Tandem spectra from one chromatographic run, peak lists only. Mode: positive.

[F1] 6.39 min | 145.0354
(60.9874,3%)|(62.9300,38%)|(71.0499,5%)|(78.9978,5%)|(97.0084,6%)
(99.0448,15%)|(103.9562,12%)|(104.0092,3%)|(121.9667,100%)|(122.0198,84%)
(127.0390,3%)|(140.0300,4%)|(145.0356,6%)

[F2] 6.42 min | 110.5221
(72.9378,5%)|(77.9995,15%)|(87.0048,100%)|(88.0049,20%)|(90.9484,3%)
(96.0100,9%)|(97.0102,9%)

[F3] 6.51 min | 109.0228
(67.0551,4%)|(70.9425,3%)|(74.9983,4%)|(77.0019,14%)|(86.0071,100%)
(95.0123,9%)

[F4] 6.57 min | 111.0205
(56.9657,3%)|(78.9995,4%)|(87.0048,18%)|(88.0049,100%)|(97.0102,52%)

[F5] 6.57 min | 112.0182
(70.9427,24%)|(79.9972,4%)|(88.0050,6%)|(88.9532,8%)|(89.0027,100%)
(98.0080,59%)

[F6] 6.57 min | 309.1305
(57.0709,4%)|(59.9312,16%)|(71.0041,10%)|(71.0074,5%)|(72.9380,8%)
(81.0708,5%)|(85.0295,8%)|(113.9647,8%)|(141.9591,6%)|(150.8293,4%)
(219.8987,5%)|(221.1188,9%)|(257.8771,15%)|(285.8709,12%)|(309.1317,100%)

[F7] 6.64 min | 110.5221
(72.9378,5%)|(77.9995,16%)|(87.0047,100%)|(88.0049,32%)|(90.9483,3%)
(96.0100,9%)|(97.0102,15%)

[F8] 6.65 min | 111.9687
(70.9426,28%)|(88.0049,6%)|(88.9530,11%)|(89.0027,100%)|(97.0102,4%)
(98.0079,56%)|(107.0129,3%)|(111.9688,4%)

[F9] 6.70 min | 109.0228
(67.0551,10%)|(74.9984,4%)|(77.0018,15%)|(81.0706,5%)|(86.0071,100%)
(95.0124,11%)

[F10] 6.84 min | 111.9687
(70.9427,32%)|(88.0050,7%)|(88.9531,12%)|(89.0027,100%)|(97.0103,4%)
(98.0080,48%)|(111.9689,4%)

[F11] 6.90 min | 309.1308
(59.9311,7%)|(72.9379,8%)|(81.0707,12%)|(85.0293,5%)|(95.0864,9%)
(113.9644,9%)|(115.0395,5%)|(143.8583,6%)|(159.9706,6%)|(257.8773,11%)
(285.8717,10%)|(309.1313,100%)

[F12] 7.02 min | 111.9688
(70.9426,33%)|(88.0050,8%)|(88.9531,13%)|(89.0027,100%)|(97.0103,5%)
(98.0079,56%)|(107.0131,4%)|(111.9688,5%)

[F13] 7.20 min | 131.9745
(69.0707,4%)|(72.9307,4%)|(78.9979,6%)|(80.9935,6%)|(86.0972,100%)
(90.9040,49%)|(97.0081,7%)|(99.0040,49%)|(108.9144,4%)|(122.0199,77%)

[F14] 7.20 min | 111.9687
(70.9426,32%)|(88.0050,8%)|(88.9531,15%)|(89.0027,100%)|(95.0247,4%)
(97.0102,5%)|(98.0079,60%)|(107.0132,3%)|(111.9691,4%)

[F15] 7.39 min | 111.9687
(70.9426,26%)|(79.9971,4%)|(88.0050,7%)|(88.9531,14%)|(89.0027,100%)
(95.0247,3%)|(97.0103,4%)|(98.0080,59%)|(111.9690,4%)

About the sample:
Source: Mus musculus
Mass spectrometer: Q Exactive Plus
Extract: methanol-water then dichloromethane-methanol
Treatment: uninfected control
Health: healthy
Method: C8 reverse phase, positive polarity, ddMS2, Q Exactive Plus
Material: lung tissue
Latitude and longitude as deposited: 35.19 N, 97.44 W
Dataset: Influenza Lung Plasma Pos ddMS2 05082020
